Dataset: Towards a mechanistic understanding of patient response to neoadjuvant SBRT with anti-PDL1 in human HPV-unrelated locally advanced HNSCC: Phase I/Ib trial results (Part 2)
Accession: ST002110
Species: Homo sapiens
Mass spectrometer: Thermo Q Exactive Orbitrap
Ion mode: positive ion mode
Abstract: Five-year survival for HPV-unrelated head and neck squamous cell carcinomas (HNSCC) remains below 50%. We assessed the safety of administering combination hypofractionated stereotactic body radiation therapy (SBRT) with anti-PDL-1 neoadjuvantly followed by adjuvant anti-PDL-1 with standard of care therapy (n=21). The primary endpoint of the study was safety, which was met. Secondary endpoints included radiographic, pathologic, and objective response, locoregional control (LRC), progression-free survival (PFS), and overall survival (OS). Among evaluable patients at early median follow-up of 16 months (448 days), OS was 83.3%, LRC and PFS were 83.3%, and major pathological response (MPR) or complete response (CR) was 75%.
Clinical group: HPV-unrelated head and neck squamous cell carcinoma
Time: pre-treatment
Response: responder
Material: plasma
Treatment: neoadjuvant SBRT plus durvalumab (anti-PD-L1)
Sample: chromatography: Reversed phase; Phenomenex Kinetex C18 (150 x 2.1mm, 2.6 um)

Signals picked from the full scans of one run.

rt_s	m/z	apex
3	223.096	3.6e4
3	168.123	3.6e4
3	86.084	2.8e4
5	99.014	6.3e4
5	110.009	2.8e4
5	176.958	2.6e4
5	195.138	2.6e4
5	322.887	2.5e4
5	202.012	2.6e4
5	172.985	3.4e4
5	155.990	3.0e4
5	118.527	2.9e4
5	221.994	2.9e4
5	137.079	2.6e4
5	116.082	2.6e4
5	159.006	2.5e4
6	85.078	4.0e4
6	184.026	3.7e4
6	304.921	3.0e4
6	170.961	2.8e4
6	314.854	2.7e4
6	307.914	2.6e4
7	69.994	3.5e4
7	159.102	2.5e4
7	179.093	3.3e4
7	79.997	3.3e4
7	230.982	2.4e4
8	88.004	3.5e4
8	225.075	3.0e4
8	73.065	2.9e4
8	146.961	2.3e4
9	181.993	2.5e4
9	237.020	3.8e4
9	117.965	3.6e4
9	195.962	3.1e4
9	157.097	3.1e4
9	180.950	3.0e4
9	157.122	3.1e4
9	94.065	2.5e4
10	155.070	3.5e4
10	133.097	2.5e4
10	97.065	2.5e4
11	96.961	3.3e4
11	332.977	3.1e4
11	129.066	3.1e4
11	146.081	2.8e4
11	144.988	2.7e4
11	135.927	2.6e4
12	107.019	3.2e4
12	151.937	4.2e4
12	204.967	4.1e4
12	158.081	4.0e4
12	191.956	3.6e4
12	235.169	3.6e4
12	155.933	3.3e4
12	153.128	3.3e4
12	126.955	3.2e4
12	247.943	3.1e4
12	166.999	2.9e4
12	171.138	2.8e4
12	267.901	2.7e4
12	155.991	3.7e4
12	170.961	3.5e4
12	136.062	2.5e4
13	195.138	2.9e4
13	142.960	2.7e4
13	326.937	3.3e4
13	208.039	2.3e4
13	193.999	3.3e4
13	143.107	3.3e4
13	179.093	3.1e4
13	181.122	2.9e4
13	221.994	2.9e4
13	97.040	2.8e4
13	123.117	2.4e4
14	118.028	3.1e4
14	126.055	3.0e4
14	97.065	2.4e4
15	99.014	8.3e4
15	69.994	3.7e4
15	126.091	3.0e4
15	187.981	3.4e4
15	125.060	2.9e4
15	225.075	2.7e4
15	192.967	4.3e4
15	102.066	4.2e4
15	315.929	4.0e4
15	189.980	3.9e4
15	140.082	3.8e4
15	177.956	3.7e4
15	151.937	3.7e4
15	321.905	3.3e4
15	213.185	3.3e4
15	308.898	3.2e4
15	161.128	3.0e4
15	103.956	3.0e4
15	132.065	2.8e4
15	295.896	2.5e4
16	101.012	6.5e4
16	215.010	4.0e4
